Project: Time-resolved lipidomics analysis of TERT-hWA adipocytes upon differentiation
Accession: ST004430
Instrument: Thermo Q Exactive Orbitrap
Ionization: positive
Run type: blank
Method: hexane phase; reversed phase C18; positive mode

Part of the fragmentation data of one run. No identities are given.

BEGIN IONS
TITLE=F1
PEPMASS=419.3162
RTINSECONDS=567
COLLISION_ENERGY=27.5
57.071 453
71.086 999
80.949 83
85.102 408
96.922 76
97.007 389
98.920 65
107.967 67
121.137 58
149.024 537
164.921 101
191.071 108
209.082 190
309.362 58
END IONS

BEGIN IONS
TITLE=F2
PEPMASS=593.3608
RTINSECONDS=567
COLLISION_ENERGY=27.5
57.071 58
71.086 85
80.949 47
89.060 39
97.007 129
241.123 48
305.139 111
306.142 97
326.213 41
365.196 47
366.200 66
470.094 36
540.367 37
593.361 999
END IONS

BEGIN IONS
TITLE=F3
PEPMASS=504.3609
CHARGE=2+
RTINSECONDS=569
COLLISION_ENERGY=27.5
97.007 353
164.921 173
167.056 268
232.897 243
232.908 999
299.062 309
300.062 552
300.896 735
347.178 889
360.030 175
403.241 534
407.236 295
459.301 169
463.299 210
END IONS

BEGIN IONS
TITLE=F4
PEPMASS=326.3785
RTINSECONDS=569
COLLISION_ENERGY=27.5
57.071 8
59.050 29
80.948 8
88.076 18
97.008 48
98.985 377
107.060 9
117.091 22
159.042 92
161.057 8
174.992 76
233.037 10
235.050 23
326.379 999
END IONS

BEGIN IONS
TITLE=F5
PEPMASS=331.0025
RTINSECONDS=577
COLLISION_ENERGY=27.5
80.949 141
90.977 25
97.006 87
97.009 50
98.985 999
116.995 31
159.042 223
174.992 38
176.990 130
178.902 34
204.914 35
215.083 28
229.193 31
271.116 30
END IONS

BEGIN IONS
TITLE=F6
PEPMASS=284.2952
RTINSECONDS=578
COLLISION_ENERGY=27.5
62.982 16
63.000 28
80.949 167
89.061 19
90.977 47
95.086 16
97.006 34
107.921 14
125.000 16
147.998 87
160.977 23
164.921 66
222.969 21
284.295 999
END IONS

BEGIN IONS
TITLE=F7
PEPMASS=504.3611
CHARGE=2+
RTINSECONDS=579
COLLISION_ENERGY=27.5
96.922 271
97.008 329
106.951 149
164.921 237
167.056 201
232.898 135
232.908 999
291.115 126
300.063 264
300.896 675
347.177 892
403.240 400
407.235 265
463.298 146
END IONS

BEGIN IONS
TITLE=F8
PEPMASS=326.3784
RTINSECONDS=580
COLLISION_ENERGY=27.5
59.050 35
88.076 23
89.060 13
97.006 32
97.009 16
98.985 556
116.995 15
117.091 15
159.042 121
174.993 102
326.379 999
END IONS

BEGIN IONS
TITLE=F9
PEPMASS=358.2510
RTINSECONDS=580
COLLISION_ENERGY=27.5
90.977 108
91.055 999
96.923 132
97.006 367
97.009 187
149.024 522
159.021 156
164.921 558
209.081 123
215.084 740
222.880 483
232.908 200
275.142 160
352.386 109
END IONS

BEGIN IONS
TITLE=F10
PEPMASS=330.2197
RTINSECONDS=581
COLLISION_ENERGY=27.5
57.071 68
91.055 92
97.007 196
98.985 999
128.954 82
159.021 308
159.042 180
196.142 68
211.178 67
215.084 841
233.094 68
271.145 90
275.141 315
294.828 64
END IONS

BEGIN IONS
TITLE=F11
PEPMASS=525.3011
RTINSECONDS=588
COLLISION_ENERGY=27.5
77.942 15
80.949 15
90.865 15
90.978 18
97.005 31
97.009 41
214.120 14
239.154 13
276.057 15
289.941 15
293.205 13
504.710 13
511.609 13
525.301 999
END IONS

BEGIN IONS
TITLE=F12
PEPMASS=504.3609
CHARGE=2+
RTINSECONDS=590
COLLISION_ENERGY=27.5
96.922 350
97.006 133
97.009 109
128.954 109
164.921 224
232.897 220
232.908 999
300.896 673
347.177 806
403.240 330
407.236 216
459.302 191
463.299 120
757.530 128
END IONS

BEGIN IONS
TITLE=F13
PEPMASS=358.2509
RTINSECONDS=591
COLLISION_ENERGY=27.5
91.055 999
97.008 207
109.020 111
149.024 565
159.021 109
164.921 862
209.081 127
215.073 108
215.083 573
222.880 354
275.142 354
327.077 132
341.958 130
355.948 108
END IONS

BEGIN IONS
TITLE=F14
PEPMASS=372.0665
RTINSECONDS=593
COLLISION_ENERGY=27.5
71.086 305
82.946 576
90.977 509
97.006 347
97.009 651
98.985 948
101.060 386
107.967 439
111.044 367
129.055 814
147.065 999
174.992 995
327.078 790
369.127 344
END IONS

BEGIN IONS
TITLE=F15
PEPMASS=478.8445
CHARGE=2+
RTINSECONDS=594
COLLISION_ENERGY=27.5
66.400 62
66.402 228
66.408 94
66.409 119
66.411 87
80.949 543
88.113 216
90.977 286
97.006 80
158.964 277
206.894 67
216.923 999
226.952 304
343.130 74
END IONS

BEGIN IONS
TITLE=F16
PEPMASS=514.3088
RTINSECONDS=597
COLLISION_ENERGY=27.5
57.071 7
89.060 7
97.008 8
402.179 6
457.239 6
458.244 45
499.285 141
514.309 999
END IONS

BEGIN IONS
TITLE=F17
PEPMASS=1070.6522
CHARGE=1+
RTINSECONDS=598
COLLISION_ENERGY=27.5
90.977 503
97.005 578
97.009 807
158.964 614
206.839 253
216.923 340
224.954 295
226.952 689
355.873 314
513.300 999
600.713 375
802.774 359
END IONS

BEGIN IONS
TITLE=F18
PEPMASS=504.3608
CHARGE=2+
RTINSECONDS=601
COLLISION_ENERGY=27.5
89.060 121
96.922 232
97.006 284
106.951 146
164.921 123
232.897 310
232.908 999
300.896 926
347.178 737
394.168 121
403.241 563
407.235 164
463.298 204
838.338 127
END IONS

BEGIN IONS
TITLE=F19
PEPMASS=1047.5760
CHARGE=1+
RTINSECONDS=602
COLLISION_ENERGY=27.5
80.949 26
90.977 52
97.008 176
158.964 41
226.952 65
242.882 28
253.245 31
266.919 26
290.981 30
311.029 28
535.283 999
576.309 77
595.340 159
901.530 35
END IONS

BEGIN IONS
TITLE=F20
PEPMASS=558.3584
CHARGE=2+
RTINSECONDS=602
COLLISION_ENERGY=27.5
80.949 256
89.060 334
90.977 227
97.005 469
97.009 999
133.086 194
158.965 215
216.924 216
218.920 806
226.952 982
227.955 203
228.719 235
228.729 250
306.852 210
END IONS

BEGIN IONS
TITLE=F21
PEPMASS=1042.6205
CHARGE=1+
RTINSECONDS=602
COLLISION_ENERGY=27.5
90.977 53
97.006 32
97.008 49
133.824 24
137.941 22
158.964 42
198.228 27
225.283 27
226.951 127
228.006 25
457.238 195
513.301 999
722.415 31
829.733 30
END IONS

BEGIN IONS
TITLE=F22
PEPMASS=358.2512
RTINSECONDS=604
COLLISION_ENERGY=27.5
76.038 128
80.949 143
88.113 148
91.055 999
97.007 458
149.024 393
159.021 188
164.921 461
186.927 127
215.083 778
222.879 349
271.145 134
275.142 280
301.698 125
END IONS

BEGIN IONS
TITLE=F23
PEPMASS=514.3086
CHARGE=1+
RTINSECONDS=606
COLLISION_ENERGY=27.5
57.071 16
89.060 9
97.006 11
97.009 11
106.951 7
116.840 7
395.821 7
442.222 6
445.531 6
458.245 37
492.294 6
499.286 134
505.499 6
514.309 999
END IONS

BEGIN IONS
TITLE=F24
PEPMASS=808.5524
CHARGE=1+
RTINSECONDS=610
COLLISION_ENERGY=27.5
65.961 136
65.962 419
97.008 175
216.923 264
226.952 212
233.154 999
264.929 95
275.165 86
461.306 949
485.306 137
496.298 107
541.369 968
559.379 353
570.372 138
END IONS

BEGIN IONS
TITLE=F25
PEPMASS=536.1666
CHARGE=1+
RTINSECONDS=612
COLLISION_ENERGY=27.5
91.058 107
97.007 116
128.954 71
167.056 309
209.103 79
223.064 92
239.096 100
281.052 100
299.062 999
341.109 100
344.978 89
359.029 108
359.120 96
415.039 180
END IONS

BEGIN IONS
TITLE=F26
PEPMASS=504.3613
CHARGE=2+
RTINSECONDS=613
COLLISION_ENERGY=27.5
80.948 129
89.060 172
96.922 277
97.007 263
128.954 129
151.097 336
164.921 138
232.897 236
232.908 941
300.896 999
347.177 819
403.241 466
407.235 194
459.303 140
END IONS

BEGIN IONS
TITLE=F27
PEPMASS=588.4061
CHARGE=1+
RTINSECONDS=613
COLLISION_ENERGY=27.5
57.071 313
60.043 106
80.948 126
88.988 133
97.007 377
105.071 193
149.097 221
302.113 134
322.149 155
351.232 228
403.192 302
459.255 599
515.318 999
571.378 302
END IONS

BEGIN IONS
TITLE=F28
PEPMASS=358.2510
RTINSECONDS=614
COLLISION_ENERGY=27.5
65.930 999
87.045 103
91.055 675
97.006 172
97.009 168
149.024 404
159.021 180
164.921 300
209.081 111
215.084 380
222.879 290
232.909 125
246.304 79
275.142 276
END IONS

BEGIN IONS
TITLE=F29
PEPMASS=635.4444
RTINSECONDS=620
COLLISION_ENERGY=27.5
66.000 213
90.977 62
97.007 76
158.965 113
183.887 21
226.952 231
243.136 128
283.908 24
489.463 20
510.151 19
522.236 21
523.298 70
620.421 100
635.445 999
END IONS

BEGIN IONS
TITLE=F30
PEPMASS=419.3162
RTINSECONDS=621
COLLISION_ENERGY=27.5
57.071 554
71.086 999
80.949 75
85.102 621
97.006 190
98.919 75
107.050 339
149.024 470
164.921 174
167.034 68
191.071 76
209.082 173
213.767 63
224.876 75
END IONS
